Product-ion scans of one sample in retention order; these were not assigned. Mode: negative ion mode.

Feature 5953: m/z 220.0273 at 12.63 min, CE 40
  mass/charge Rel. Int. [%]
      60.0504             1
      72.9288             1
      86.0105             2
      87.0070             2
      88.0060             6
      89.0028             8
     117.9294             2
     118.9257             2
     129.9190             2
     135.1092             1
     142.9073             1
     143.9252             5
     149.1378             2
     173.8979             2
     176.0198             1
     202.0190             2
     202.8516             3
     209.0946             2
     213.1237             1
     220.0272           100

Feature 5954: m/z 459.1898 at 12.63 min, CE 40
  mass/charge Rel. Int. [%]
     146.8554            49
     154.9483            40
     209.0006            58
     302.2796           100
     302.3165            58

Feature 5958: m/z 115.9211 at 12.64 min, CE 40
  mass/charge Rel. Int. [%]
      99.9261            39
     100.9263             1
     115.9210           100

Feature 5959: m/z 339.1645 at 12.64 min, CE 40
  mass/charge Rel. Int. [%]
      55.9191             3
     114.9505             3
     183.0125            45
     243.1356             3
     339.1642           100

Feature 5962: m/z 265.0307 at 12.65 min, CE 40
  mass/charge Rel. Int. [%]
      59.0144             4
     131.0143            18
     132.0131             6
     133.0095           100
     142.9257            11
     221.0238            21
     243.0374             4
     247.0222             5
     247.3117             4
     265.0309            33

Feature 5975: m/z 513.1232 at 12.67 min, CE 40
  mass/charge Rel. Int. [%]
     115.9211           100
     116.9287            29
     271.7573             8
     282.6960             8
     302.2983            19
     315.1877             8
     513.1213            19

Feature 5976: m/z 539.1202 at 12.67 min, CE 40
  mass/charge Rel. Int. [%]
      99.9261            81
     115.9205            22
     116.9286            22
     126.9303            31
     143.9332            27
     302.2857            42
     539.1200           100

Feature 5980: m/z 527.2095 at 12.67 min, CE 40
  mass/charge Rel. Int. [%]
      72.3610            25
      77.7154            23
      87.3344            22
     136.2785            23
     139.3174            23
     144.5193            23
     527.2101           100

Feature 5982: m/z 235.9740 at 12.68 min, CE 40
  mass/charge Rel. Int. [%]
      59.0140           100
     191.9847             8
     208.9512             3
     235.9745             5

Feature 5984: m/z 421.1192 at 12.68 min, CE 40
  mass/charge Rel. Int. [%]
      53.9044            21
      63.0513            18
     233.9109            31
     251.9215            33
     421.1203           100

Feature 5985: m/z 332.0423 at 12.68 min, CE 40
  mass/charge Rel. Int. [%]
      59.0138            23
      84.0659            21
      95.0782            22
     142.9255           100
     260.1206            27
     278.2618            29
     302.2836            39
     314.0335            45
     332.0429            64

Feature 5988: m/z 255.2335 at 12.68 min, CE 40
  mass/charge Rel. Int. [%]
      63.8079             1
     255.2336           100

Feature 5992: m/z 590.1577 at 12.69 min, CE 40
  mass/charge Rel. Int. [%]
      53.1491            47
      73.9399            47
     103.6545            50
     160.3997            48
     302.2944           100
     530.1408            85

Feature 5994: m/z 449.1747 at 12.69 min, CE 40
  mass/charge Rel. Int. [%]
      79.9466            48
      81.0440            44
      81.9891            42
     238.2611            43
     290.9962            44
     302.2977           100
     339.3967            55

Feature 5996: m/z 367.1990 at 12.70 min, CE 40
  mass/charge Rel. Int. [%]
      50.8970            34
      79.9049            32
     142.9256            50
     302.2821           100

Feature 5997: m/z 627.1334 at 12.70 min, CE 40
  mass/charge Rel. Int. [%]
      50.3583            13
      63.8972            16
      88.3508            12
     107.2392            12
     112.2092            11
     118.1866            11
     142.9253           100
     595.6180            14

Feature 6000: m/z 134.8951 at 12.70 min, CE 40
  mass/charge Rel. Int. [%]
      99.9260             5
     134.8951           100

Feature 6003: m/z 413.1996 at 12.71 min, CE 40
  mass/charge Rel. Int. [%]
     154.9478            26
     168.9634           100
     297.0163            15
     395.1780            16

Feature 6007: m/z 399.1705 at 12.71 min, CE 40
  mass/charge Rel. Int. [%]
      60.0358             2
     154.9478           100
     172.9581             9
     176.1182             2
     302.2838             4
     346.7161             2
     381.1573             3
     399.1709            13

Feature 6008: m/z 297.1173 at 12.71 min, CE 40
  mass/charge Rel. Int. [%]
     116.9295             6
     181.1488             5
     190.0055             5
     197.9988             5
     233.1562            24
     297.1170           100

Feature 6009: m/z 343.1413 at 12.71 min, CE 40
  mass/charge Rel. Int. [%]
      99.9258            28
     141.9287            56
     142.9252           100
     177.9030            29
     343.1388            38

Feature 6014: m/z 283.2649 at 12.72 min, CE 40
  mass/charge Rel. Int. [%]
     239.2019             2
     283.2649           100

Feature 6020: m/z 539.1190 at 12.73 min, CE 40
  mass/charge Rel. Int. [%]
      51.9645            22
      99.9261            59
     116.9289            22
     208.8692            24
     225.1334            22
     302.2775            32
     302.3112            25
     539.1221           100

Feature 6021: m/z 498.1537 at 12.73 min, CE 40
  mass/charge Rel. Int. [%]
      55.2609            31
      55.3657            29
      60.6667            35
      78.6184            35
     117.6902            32
     140.5721            33
     142.4316            32
     146.3727            37
     456.1415           100

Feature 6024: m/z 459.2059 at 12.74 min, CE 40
  mass/charge Rel. Int. [%]
     129.9222            77
     203.2259            89
     230.2435            66
     302.2965           100

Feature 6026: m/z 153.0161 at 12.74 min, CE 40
  mass/charge Rel. Int. [%]
      50.8998             6
      61.5108             6
      75.1309             6
     118.5959             5
     133.0096           100
     141.7112             6
     153.0163            19

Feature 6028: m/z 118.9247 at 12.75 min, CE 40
  mass/charge Rel. Int. [%]
      99.9261             2
     101.9243             3
     102.9302             1
     118.9246           100

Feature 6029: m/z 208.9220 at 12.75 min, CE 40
  mass/charge Rel. Int. [%]
      59.0140            16
     172.7931            13
     178.9112           100
     208.9224            18

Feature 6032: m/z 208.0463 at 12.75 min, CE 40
  mass/charge Rel. Int. [%]
      56.1961            22
      57.0285            19
      58.1051            18
      59.0140            89
      90.6052            21
      98.1664            20
     113.7915            24
     120.3087            22
     178.9118           100

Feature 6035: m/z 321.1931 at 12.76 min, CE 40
  mass/charge Rel. Int. [%]
      64.0096             1
      66.9768             1
      67.8826             1
      74.9909             3
      76.9703            46
      93.0014             2
      94.9809             8
     134.9946             3
     136.9733             2
     149.0097             2
     150.9895             9
     152.9684             3
     287.1512             5
     302.2993             2
     303.1821            41
     304.1841             2
     305.1614             6
     321.1926           100

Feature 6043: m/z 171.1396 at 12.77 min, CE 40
  mass/charge Rel. Int. [%]
     171.0207             1
     171.1045             5
     171.1394           100
     171.1864             1

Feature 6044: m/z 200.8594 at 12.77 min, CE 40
  mass/charge Rel. Int. [%]
      99.9261           100
     100.9262             4
     200.8597            69

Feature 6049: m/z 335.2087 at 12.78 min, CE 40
  mass/charge Rel. Int. [%]
      76.9700            13
      80.9652            13
      89.0741             8
      99.0546             8
     108.9965            10
     287.1536            14
     302.2946            19
     303.1843            65
     335.2085           100

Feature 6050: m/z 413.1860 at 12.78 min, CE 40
  mass/charge Rel. Int. [%]
     129.9184            11
     154.9484            21
     162.2030             9
     168.9636           100
     328.9117             9

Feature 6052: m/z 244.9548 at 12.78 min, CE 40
  mass/charge Rel. Int. [%]
     142.9253           100
     143.9255             6
     244.9550            47

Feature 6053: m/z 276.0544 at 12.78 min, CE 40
  mass/charge Rel. Int. [%]
      81.1045             8
     118.0239             8
     130.0176            78
     131.0139           100
     142.9261            11
     143.9252            16
     144.0334            40
     145.0298            28
     174.8129             8
     232.0476            36
     258.0439            10
     261.8644            23
     276.0548            49

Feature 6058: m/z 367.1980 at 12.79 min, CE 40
  mass/charge Rel. Int. [%]
      56.2636            41
      60.2980            36
      60.8396            38
     100.4278            53
     113.7076            42
     145.0869            47
     192.3240            48
     279.9556            43
     302.2960           100
     337.4319            50

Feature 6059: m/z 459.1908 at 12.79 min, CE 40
  mass/charge Rel. Int. [%]
      69.0620           100
      71.0507            98
     117.0256            88
     129.9155           100
     229.1160            95
     257.2022            98
     268.2428            95
     399.3932            99
     403.2617            93

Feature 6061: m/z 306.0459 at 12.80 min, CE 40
  mass/charge Rel. Int. [%]
     130.0173            15
     131.0140            33
     174.0247            86
     175.0209            78
     244.0276            15
     262.0410            14
     288.0348           100
     302.3031            11
     306.0471            32

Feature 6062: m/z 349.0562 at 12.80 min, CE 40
  mass/charge Rel. Int. [%]
      62.9642            16
     143.0653            19
     209.2352            22
     217.0373            20
     218.0310            39
     302.2837            26
     304.9097           100

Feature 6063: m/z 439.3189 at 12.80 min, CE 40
  mass/charge Rel. Int. [%]
      59.0140           100
      60.0306             9
     145.9391            11
     379.2956            19

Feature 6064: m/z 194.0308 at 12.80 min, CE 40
  mass/charge Rel. Int. [%]
      59.0138            83
      85.8764            67
     129.9143            74
     130.0179           100
     131.0153            86
     174.0252            85
     190.8071            78

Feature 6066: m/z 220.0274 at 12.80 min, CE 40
  mass/charge Rel. Int. [%]
      87.0067             2
      88.0065             3
      89.0026             8
     107.0677             1
     111.8879             1
     118.9263             2
     119.9242             2
     142.9263             2
     143.9253             5
     176.0199             2
     176.9482             1
     202.0168             3
     202.8526             2
     220.0273           100

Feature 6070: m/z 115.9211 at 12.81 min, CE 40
  mass/charge Rel. Int. [%]
      99.9261            40
     100.9262             1
     115.9210           100

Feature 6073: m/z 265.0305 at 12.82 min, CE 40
  mass/charge Rel. Int. [%]
     131.0136            22
     132.0130             6
     133.0094           100
     142.9252             6
     221.0241            23
     221.1893             5
     247.0217             7
     265.0316            28

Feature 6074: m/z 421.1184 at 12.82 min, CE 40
  mass/charge Rel. Int. [%]
      80.1049            36
     109.9566            27
     167.8369            31
     237.8688            39
     282.2997            28
     421.1159           100

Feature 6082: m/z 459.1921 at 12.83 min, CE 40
  mass/charge Rel. Int. [%]
      71.0546            57
     154.9480            68
     206.0490            57
     302.2871           100
     452.1312            66

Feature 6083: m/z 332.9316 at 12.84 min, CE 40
  mass/charge Rel. Int. [%]
     142.9254           100
     252.9644            41
     315.0296            44
     332.9309            93

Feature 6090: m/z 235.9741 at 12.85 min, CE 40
  mass/charge Rel. Int. [%]
      59.0140           100
     191.9846             8
     208.9506             3
     235.9742             5

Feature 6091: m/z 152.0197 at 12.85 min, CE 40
  mass/charge Rel. Int. [%]
      53.6797             6
      78.8347             6
      93.1568             7
      96.5105             7
     132.0133           100
     133.0093            32
     152.0198            15

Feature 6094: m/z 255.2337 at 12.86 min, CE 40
  mass/charge Rel. Int. [%]
     255.1481             1
     255.1917             1
     255.2337           100
     255.2993             1

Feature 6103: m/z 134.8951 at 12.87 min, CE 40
  mass/charge Rel. Int. [%]
      99.9262             7
     134.8950           100

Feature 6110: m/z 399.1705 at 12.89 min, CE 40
  mass/charge Rel. Int. [%]
     154.9479           100
     172.9586             6
     381.1617             4
     383.1392             2
     399.1706            10

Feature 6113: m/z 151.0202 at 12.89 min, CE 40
  mass/charge Rel. Int. [%]
     118.8998            10
     131.0142           100
     132.0130            17
     136.0166            21
     151.0208             8

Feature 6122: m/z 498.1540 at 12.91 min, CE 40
  mass/charge Rel. Int. [%]
     205.7765            80
     378.2227           100
     386.1674            89
     456.1438            95

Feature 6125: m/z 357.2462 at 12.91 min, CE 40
  mass/charge Rel. Int. [%]
      57.0965            22
      67.7531            23
      69.6726            24
      71.2627            28
     142.9254            33
     171.5731            25
     357.2451           100

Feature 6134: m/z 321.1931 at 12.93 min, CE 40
  mass/charge Rel. Int. [%]
      74.9909             4
      76.9703            46
      80.9650             2
      93.0019             2
      94.9809             9
     134.9944             4
     136.9730             2
     142.9254             1
     149.0095             1
     150.9891            10
     152.9689             4
     287.1524             7
     302.2979             1
     303.0503             1
     303.1422             2
     303.1526             1
     303.1820            42
     304.1831             2
     305.1616             7
     321.1929           100

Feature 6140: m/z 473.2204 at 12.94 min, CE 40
  mass/charge Rel. Int. [%]
      59.0139           100
      72.1006            42
     315.9661            44
     350.8633            44

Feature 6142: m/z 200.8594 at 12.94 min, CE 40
  mass/charge Rel. Int. [%]
      99.9261           100
     100.9262             4
     200.8598            72

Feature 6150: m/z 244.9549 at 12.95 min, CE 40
  mass/charge Rel. Int. [%]
     142.9253           100
     143.9248             8
     244.9553            42

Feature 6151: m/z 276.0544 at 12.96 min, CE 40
  mass/charge Rel. Int. [%]
     130.0176            83
     131.0142           100
     132.0130            10
     142.9255            15
     143.9256            13
     144.0335            42
     145.0302            44
     176.0127             8
     201.7943             8
     232.0473            31
     233.0439            15
     258.0449            18
     261.8618             9
     276.0551            51

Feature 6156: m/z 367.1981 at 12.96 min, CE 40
  mass/charge Rel. Int. [%]
      79.9577            70
     142.9255            84
     302.2908           100

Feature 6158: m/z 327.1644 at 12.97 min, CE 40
  mass/charge Rel. Int. [%]
     199.0085            38
     211.1549            11
     327.1641           100

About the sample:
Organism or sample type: Mus musculus
Instrument: Thermo Q Exactive HF hybrid Orbitrap
Study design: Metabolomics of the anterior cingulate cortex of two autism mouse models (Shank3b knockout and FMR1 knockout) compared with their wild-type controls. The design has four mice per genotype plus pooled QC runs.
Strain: FVB129 (wild-type control for FMR1)
Material: anterior cingulate cortex
Genotype: wild type
Sample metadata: treatment: WT; chromatography: Reversed phase; Thermo Hypersil GOLD aQ (100 x 2.1mm,1.9um)
Study: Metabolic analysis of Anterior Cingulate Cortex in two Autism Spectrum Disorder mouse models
